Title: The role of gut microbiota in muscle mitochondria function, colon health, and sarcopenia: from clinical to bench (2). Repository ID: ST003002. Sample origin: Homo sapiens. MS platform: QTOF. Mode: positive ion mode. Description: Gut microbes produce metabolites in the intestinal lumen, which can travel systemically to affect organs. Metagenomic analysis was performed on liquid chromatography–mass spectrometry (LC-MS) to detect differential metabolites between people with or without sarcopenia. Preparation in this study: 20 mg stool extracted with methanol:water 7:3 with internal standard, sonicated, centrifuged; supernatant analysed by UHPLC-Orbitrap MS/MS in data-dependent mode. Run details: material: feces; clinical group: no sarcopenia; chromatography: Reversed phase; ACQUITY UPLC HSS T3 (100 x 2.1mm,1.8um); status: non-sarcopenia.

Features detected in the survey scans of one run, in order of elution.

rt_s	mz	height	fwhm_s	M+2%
615	373.273	4.2e2	2	-
615	130.109	3.2e2	9	-
616	538.163	4.7e2	15	-
616	579.273	4.4e2	2	-
617	300.289	3.3e2	3	-
617	526.430	2.9e2	5	-
620	429.328	5.8e2	3	-
621	469.329	4.1e2	3	-
621	436.342	8.1e2	4	-
623	570.916	3.5e2	5	-
624	300.290	8.0e2	4	-
625	601.420	6.9e2	13	-
625	538.386	6.8e2	9	-
625	130.109	3.1e2	4	-
625	443.348	3.2e2	13	-
628	618.426	7.2e2	7	-
628	223.206	4.1e2	4	-
629	538.163	3.7e2	10	-
629	501.354	3.1e2	10	-
629	746.560	3.5e2	7	-
630	319.224	2.5e2	5	-
630	229.140	3.2e2	10	-
631	703.538	3.5e2	6	-
631	158.964	3.2e2	8	-
632	381.300	4.6e2	8	-
633	702.535	8.0e2	9	-
634	427.303	4.8e2	2	-
635	606.246	6.3e2	3	-
636	367.282	8.1e2	3	-
636	130.108	3.0e2	7	-
637	615.486	8.1e2	10	-
637	352.321	5.1e2	5	-
637	663.461	4.3e2	8	-
637	374.302	4.7e2	5	-
638	575.412	7.9e2	9	-
638	207.159	2.6e2	6	-
639	619.436	8.1e2	7	-
639	618.427	7.6e2	4	-
639	607.290	5.2e2	5	-
640	283.175	4.3e2	9	-
641	488.363	5.4e2	8	-
644	660.292	6.5e2	14	-
645	89.060	4.4e2	14	-
645	239.149	4.8e2	11	-
646	151.096	4.6e2	13	-
646	561.372	4.1e2	10	-
647	389.266	8.2e2	4	-
647	349.273	6.7e2	3	-
647	350.326	8.2e2	10	-
647	377.326	5.8e2	8	-
647	195.123	5.4e2	12	-
648	355.282	7.6e2	9	-
649	459.346	3.4e2	10	-
649	538.163	3.2e2	18	-
651	424.363	3.6e2	8	-
651	427.357	2.7e2	5	-
651	550.257	6.4e2	2	-
651	638.437	5.7e2	3	-
652	163.133	3.1e2	6	-
653	599.407	6.1e2	3	-
653	435.289	5.1e2	3	-
653	207.159	2.9e2	4	-
655	94.041	3.3e2	21	-
655	239.148	3.1e2	5	-
656	548.299	9.0e2	3	-
658	424.362	3.1e2	3	-
659	427.357	3.9e2	19	-
659	637.304	7.4e2	3	-
659	659.286	6.8e2	3	-
659	429.332	3.0e2	5	-
660	130.160	4.2e2	42	-
661	457.363	2.8e2	2	-
661	663.453	3.6e2	11	-
662	599.407	3.3e2	5	-
663	548.241	5.3e2	3	-
663	549.247	4.5e2	3	-
664	716.550	3.8e2	8	-
664	94.041	2.8e2	4	-
664	499.339	4.0e2	4	-
664	600.466	2.8e2	13	-
665	672.524	5.9e2	12	-
665	567.295	7.7e2	3	-
665	399.308	3.0e2	11	-
666	853.248	3.0e2	5	-
666	459.347	6.4e2	5	-
666	513.320	3.7e2	2	-
666	535.303	3.7e2	2	-
666	349.273	3.2e2	4	-
666	429.333	3.0e2	3	-
666	529.888	2.7e2	6	-
667	483.408	2.6e2	8	-
669	551.262	6.2e2	3	-
669	158.964	3.7e2	3	-
670	181.122	3.9e2	3	-
670	94.041	3.5e2	4	-
672	541.449	5.3e2	11	-
672	585.476	4.6e2	12	-
672	89.060	2.8e2	4	-
673	151.096	4.7e2	11	-
673	417.299	3.3e2	4	-
673	536.277	4.7e2	3	-
673	195.123	4.7e2	13	-
674	497.423	5.5e2	11	-
674	545.401	4.5e2	9	-
674	107.967	3.7e2	23	-
674	205.143	3.6e2	21	-
674	158.964	3.2e2	15	-
674	391.341	2.8e2	6	-
674	663.454	2.8e2	6	-
674	502.378	2.4e2	5	-
674	163.132	2.5e2	5	-
675	239.149	4.1e2	10	-
676	599.409	3.0e2	3	-
676	501.375	8.2e2	11	-
677	601.420	3.5e2	4	-
678	364.341	4.4e2	10	-
679	185.115	8.8e2	25	-
679	413.324	8.6e2	12	-
680	281.247	2.7e2	3	-
681	335.256	8.2e2	3	-
681	447.347	8.0e2	6	-
681	469.328	5.1e2	7	-
684	226.180	3.6e2	2	-
685	591.258	4.7e2	4	-
686	415.320	6.0e2	7	-
687	328.321	3.7e2	2	-
687	455.313	3.2e2	4	-
688	411.362	3.9e2	3	-
690	94.041	4.0e2	38	-
690	529.888	3.4e2	10	-
690	417.336	5.8e2	11	-
692	165.091	8.5e2	3	-
692	425.305	6.2e2	6	-
693	447.286	6.6e2	4	-
693	408.309	3.8e2	2	-
693	439.318	3.3e2	3	-
694	455.329	7.8e2	3	-
694	228.195	4.2e2	2	-
694	226.181	3.9e2	4	-
696	418.343	4.5e2	4	-
696	87.045	2.9e2	3	-
698	185.115	8.0e2	6	-
699	529.888	3.4e2	14	-
700	486.364	3.7e2	3	-
700	399.307	2.8e2	5	-
701	395.313	3.7e2	2	-
701	158.964	3.1e2	9	-
702	427.356	3.3e2	4	-
705	455.312	4.3e2	4	-
705	540.445	2.6e2	2	-
706	469.328	4.4e2	5	-
706	429.334	4.4e2	3	-
707	663.453	4.1e2	39	-
709	443.334	4.0e2	18	-
712	599.409	3.7e2	2	-
713	600.416	6.7e2	5	-
713	540.445	2.8e2	4	-
713	529.888	2.6e2	3	-
714	87.044	2.8e2	9	-
715	158.964	3.8e2	19	-
715	438.379	2.8e2	4	-
716	429.333	3.8e2	7	-
717	537.165	8.0e2	28	-
718	614.482	2.8e2	9	-
719	538.163	6.1e2	14	-
722	570.915	6.1e2	4	-
722	94.041	3.1e2	2	-
722	101.071	4.0e2	2	-
723	130.160	5.1e2	20	-
723	487.360	3.9e2	3	-
723	457.349	3.8e2	7	-
724	469.328	5.7e2	14	-
724	541.120	5.1e2	2	-
724	229.141	3.6e2	4	-
725	244.954	6.4e2	2	-
725	184.890	5.8e2	2	-
726	557.093	3.6e2	2	-
726	560.368	3.5e2	2	-
728	436.944	5.0e2	3	-
728	480.978	8.7e2	2	-
728	578.958	6.8e2	9	-
728	354.941	6.4e2	11	-
728	381.297	6.0e2	11	-
728	141.040	4.3e2	2	-
729	457.283	7.6e2	4	-
729	556.964	8.9e2	3	-
729	102.968	5.5e2	7	-
729	512.930	3.9e2	2	-
729	200.023	3.1e2	3	-
730	418.946	7.4e2	4	-
730	199.001	6.9e2	7	-
730	187.064	6.7e2	8	-
730	175.028	6.3e2	10	-
730	434.922	5.3e2	4	-
730	576.934	4.4e2	2	-
730	812.929	4.3e2	2	-
730	514.928	4.0e2	5	-
730	317.959	3.9e2	2	-
730	200.997	3.7e2	4	-
730	345.053	3.7e2	2	-
730	342.960	3.3e2	5	-
730	590.913	8.2e2	3	-
730	315.963	6.7e2	5	-
730	532.926	3.1e2	4	-
731	100.957	5.7e2	9	-
732	374.938	7.0e2	13	-
732	358.936	3.2e2	5	-
732	356.940	6.2e2	9	-
734	82.998	2.7e2	5	-
736	278.955	4.2e2	11	-
736	456.940	3.0e2	11	-
736	280.955	2.8e2	4	-
738	94.041	3.8e2	11	-
739	344.984	5.3e2	9	-
740	130.160	3.3e2	4	-
744	133.930	2.9e2	3	-
744	87.045	7.7e2	18	-
744	74.932	6.9e2	3	-
744	80.949	4.4e2	8	-
750	338.966	4.1e2	3	-
751	107.070	5.9e2	13	-
752	89.060	4.6e2	15	-
756	193.974	2.8e2	4	-
757	175.028	3.3e2	9	-
757	107.967	4.9e2	16	-
760	159.992	3.7e2	17	-
760	82.998	3.5e2	11	-
762	100.076	3.3e2	4	-
763	94.041	4.2e2	29	-
771	142.938	4.2e2	27	-
771	124.965	2.7e2	2	-
772	218.974	4.3e2	15	-
773	194.963	4.2e2	24	-
775	87.939	6.7e2	25	-
778	116.438	4.6e2	30	-
779	61.527	3.1e2	3	-
780	146.977	4.6e2	62	-
781	144.982	7.0e2	43	-
783	108.962	3.0e2	7	-
783	218.974	3.0e2	3	-
784	81.938	3.7e2	8	-
788	234.890	2.9e2	7	-
789	158.948	2.9e2	11	-
789	94.041	3.0e2	8	-
790	130.966	3.6e2	8	-
793	61.527	3.5e2	10	-
793	142.938	3.4e2	4	-
795	99.925	4.0e2	47	-
797	170.982	2.5e2	3	-
799	94.041	3.4e2	9	-
799	130.966	3.0e2	4	-
800	100.957	4.4e2	48	-
801	116.437	3.3e2	6	-
802	131.974	4.0e2	41	-
803	81.937	2.9e2	4	-
804	130.966	3.6e2	3	-
804	229.918	3.9e2	13	-
807	94.041	4.8e2	10	-
808	61.527	3.1e2	3	-
808	233.003	2.7e2	4	-
809	74.932	2.7e2	14	-
809	159.033	2.5e2	6	-
809	81.937	3.0e2	4	-
810	85.943	3.0e2	7	-
814	338.966	2.5e2	4	-
816	126.999	3.4e2	14	-
817	55.935	3.0e2	4	-
817	170.982	2.9e2	4	-
818	81.937	2.8e2	6	-
818	91.014	3.0e2	5	-
819	159.033	2.6e2	5	-
821	371.941	3.3e2	8	-
821	160.950	2.4e2	4	-
822	100.973	3.7e2	6	-
822	170.982	2.6e2	5	-
823	55.935	2.9e2	4	-
824	130.966	3.2e2	29	-
827	80.948	3.1e2	5	-
827	184.045	2.9e2	8	-
827	159.033	2.6e2	4	-
827	85.943	2.6e2	3	-
827	143.995	2.7e2	4	-
831	217.039	3.8e2	9	-
831	233.004	3.6e2	19	-
831	100.973	3.4e2	5	-
832	101.009	4.1e2	25	-
